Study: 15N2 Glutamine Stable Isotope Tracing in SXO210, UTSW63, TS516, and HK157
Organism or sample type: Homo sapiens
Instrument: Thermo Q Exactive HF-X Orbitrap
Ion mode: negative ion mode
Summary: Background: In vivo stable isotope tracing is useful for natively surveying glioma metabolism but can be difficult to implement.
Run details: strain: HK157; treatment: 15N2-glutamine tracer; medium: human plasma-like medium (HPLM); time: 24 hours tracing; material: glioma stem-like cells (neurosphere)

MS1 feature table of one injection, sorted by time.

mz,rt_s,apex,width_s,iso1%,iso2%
116.911,158,5.3e4,9,-,-
250.906,158,3.9e4,8,-,-
158.871,159,2.9e5,9,-,-
220.887,159,1.3e5,78,-,-
172.929,159,1.2e5,95,-,-
115.939,159,9.9e4,13,-,-
125.900,159,7.7e4,6,-,-
160.869,159,7.1e4,9,-,-
151.902,159,7.1e4,12,-,-
114.914,159,6.1e4,11,-,-
162.866,159,5.8e4,11,-,-
131.071,159,5.7e4,37,-,-
74.962,159,5.6e4,55,-,-
173.949,159,5.3e4,13,-,-
252.035,159,3.7e4,55,-,-
76.971,159,3.7e4,34,-,-
167.836,159,3.4e4,7,-,-
160.015,160,2.0e5,13,-,-
220.944,160,7.4e4,36,-,-
160.969,160,6.2e4,57,-,-
101.058,160,6.0e4,48,-,-
173.118,160,3.9e4,22,-,-
80.012,160,3.6e4,11,-,-
214.866,160,3.6e4,42,-,-
384.960,161,1.4e5,34,-,-
94.979,161,6.6e4,7,-,-
116.959,161,5.8e4,36,-,-
120.020,161,3.8e4,14,-,-
162.960,162,4.5e4,43,-,-
170.910,162,3.8e4,27,-,-
114.980,162,3.7e4,21,-,-
198.965,164,5.5e4,14,-,-
249.078,164,3.7e4,18,-,-
120.977,164,3.5e4,8,-,-
157.989,165,1.1e5,118,-,-
194.937,165,9.4e4,81,-,-
384.986,165,9.2e4,9,-,-
135.986,165,7.4e4,46,-,-
186.042,165,4.8e4,30,-,-
262.872,165,4.3e4,72,-,-
141.013,165,4.1e4,13,-,-
162.982,165,3.8e4,26,-,-
271.105,165,3.6e4,40,-,-
279.233,165,3.5e4,5,-,-
187.061,165,3.3e4,20,-,-
174.921,165,3.2e4,14,-,-
270.935,166,9.5e4,77,-,-
213.005,166,9.0e4,117,-,-
254.874,166,5.6e4,28,-,-
124.991,166,4.3e4,13,-,-
165.040,166,3.7e4,15,-,-
152.939,167,1.3e5,94,-,-
214.145,167,1.1e5,25,-,-
204.970,167,4.3e4,56,-,-
161.018,167,3.7e4,12,-,-
305.033,167,3.6e4,35,-,-
96.009,168,7.1e4,16,-,-
223.030,168,6.2e4,62,-,-
222.976,168,4.9e4,13,-,-
261.029,168,4.5e4,99,-,-
225.007,168,3.6e4,14,-,-
233.924,169,4.9e4,56,-,-
165.041,169,4.3e4,15,-,-
223.919,169,4.1e4,42,-,-
130.051,169,3.8e4,44,-,-
144.975,169,3.7e4,63,-,-
105.920,169,3.6e4,7,-,-
156.907,169,3.5e4,18,-,-
340.203,171,3.6e4,63,-,-
155.037,171,3.6e4,33,-,-
323.043,171,3.2e4,8,-,-
168.993,172,1.1e5,37,-,-
137.035,172,4.7e4,21,-,-
314.025,172,4.3e4,20,-,-
170.997,172,3.9e4,13,-,-
168.949,173,2.0e5,6,-,-
168.913,173,9.0e4,104,-,-
73.018,173,7.0e4,42,-,-
101.042,173,5.7e4,64,-,-
140.986,173,5.4e4,53,-,-
186.933,173,4.6e4,110,-,-
88.048,173,4.6e4,88,-,-
132.946,173,4.5e4,78,-,-
167.009,173,4.1e4,7,-,-
163.971,173,4.0e4,105,-,-
115.920,173,4.0e4,13,-,-
177.983,173,3.9e4,16,-,-
218.030,173,3.9e4,9,-,-
173.082,173,3.6e4,14,-,-
160.015,174,1.8e5,9,-,-
133.004,174,1.4e5,92,-,-
166.016,174,8.7e4,26,-,-
141.923,174,7.1e4,26,-,-
130.957,174,6.8e4,23,-,-
246.057,174,6.6e4,98,-,-
232.979,174,6.2e4,78,-,-
156.005,174,6.0e4,53,-,-
187.097,174,5.6e4,47,-,-
74.025,174,4.6e4,53,-,-
143.991,174,4.3e4,25,-,-
230.913,174,4.3e4,82,-,-
165.007,174,3.2e4,33,-,-
204.913,175,2.0e5,90,-,-
168.066,175,1.2e5,19,-,-
225.007,175,4.3e4,11,-,-
248.057,175,3.7e4,29,-,-
241.885,175,3.6e4,9,-,-
192.957,176,2.4e5,123,-,-
92.928,176,2.2e5,99,-,-
129.030,176,7.1e4,42,-,-
73.041,176,6.2e4,51,-,-
135.045,176,5.1e4,20,-,-
160.999,176,4.3e4,53,-,-
157.006,176,4.1e4,43,-,-
136.993,176,3.5e4,32,-,-
220.990,176,3.4e4,5,-,-
91.040,176,3.4e4,60,-,-
85.004,178,9.7e4,49,-,-
185.057,178,5.6e4,89,-,-
222.977,178,4.5e4,8,-,-
137.918,178,4.2e4,23,-,-
391.005,178,4.0e4,22,-,-
186.991,178,3.3e4,30,-,-
134.973,179,3.2e5,126,-,-
141.048,179,4.2e4,60,-,-
73.031,179,4.1e4,9,-,-
114.980,179,3.5e4,9,-,-
115.040,180,2.6e5,27,-,-
98.949,180,1.6e5,5,-,-
354.052,180,1.0e5,23,-,-
200.912,180,9.0e4,131,-,-
215.032,180,8.8e4,108,-,-
136.045,180,8.6e4,60,-,-
224.864,180,7.1e4,9,-,-
101.079,180,5.5e4,37,-,-
278.846,180,4.8e4,95,-,-
155.037,180,4.3e4,26,-,-
94.985,180,3.4e4,8,-,-
355.045,180,3.2e4,9,-,-
94.979,181,8.3e4,14,-,-
185.998,181,6.0e4,19,-,-
330.901,181,3.6e4,58,-,-
178.963,182,6.2e4,28,-,-
170.910,182,4.1e4,18,-,-
139.015,182,3.7e4,11,-,-
292.917,182,3.6e4,47,-,-
99.045,182,3.5e4,12,-,-
150.002,184,4.6e4,34,-,-
136.018,184,3.5e4,5,-,-
353.049,185,4.6e5,29,-,-
169.029,185,1.8e5,14,-,-
214.939,185,9.1e4,81,-,-
125.996,185,8.9e4,77,-,-
152.986,185,8.1e4,9,-,-
159.066,185,4.3e4,30,-,-
167.010,185,4.2e4,25,-,-
138.987,186,2.4e5,106,-,-
160.911,186,7.8e4,62,-,-
244.905,186,6.2e4,90,-,-
184.963,186,5.9e4,94,-,-
375.030,186,4.5e4,30,-,-
193.026,186,4.4e4,84,-,-
185.947,186,4.1e4,140,-,-
161.018,186,3.9e4,11,-,-
194.940,187,1.5e5,72,-,-
174.954,187,1.4e5,72,-,-
224.862,187,9.6e4,22,-,-
166.016,187,7.4e4,9,-,-
241.217,187,6.7e4,58,-,-
180.952,187,4.5e4,46,-,-
156.944,187,3.7e4,23,-,-
250.906,188,3.6e4,39,-,-
184.984,188,3.4e4,11,-,-
120.977,189,4.6e4,15,-,-
109.025,189,3.8e4,44,-,-
89.043,189,3.7e4,18,-,-
169.030,191,1.9e5,9,-,-
385.111,191,1.1e5,22,-,-
168.993,191,1.0e5,32,-,-
156.955,191,9.4e4,50,-,-
190.895,191,6.5e4,75,-,-
212.874,191,4.6e4,85,-,-
243.016,191,4.5e4,9,-,-
269.248,191,3.9e4,97,-,-
170.997,191,3.5e4,28,-,-
220.936,191,3.3e4,18,-,-
300.891,191,3.3e4,183,-,-
818.592,191,3.2e4,27,-,-
160.015,192,2.0e5,28,-,-
195.042,192,1.9e5,173,-,-
384.985,192,8.8e4,26,-,-
309.170,192,6.5e4,49,-,-
321.027,192,6.5e4,26,-,-
110.899,192,6.4e4,78,-,-
160.512,192,5.5e4,41,-,-
223.099,192,5.5e4,39,-,-
157.994,192,5.0e4,28,-,-
187.026,192,4.5e4,40,-,-
113.952,192,4.5e4,64,-,-
141.048,192,4.1e4,21,-,-
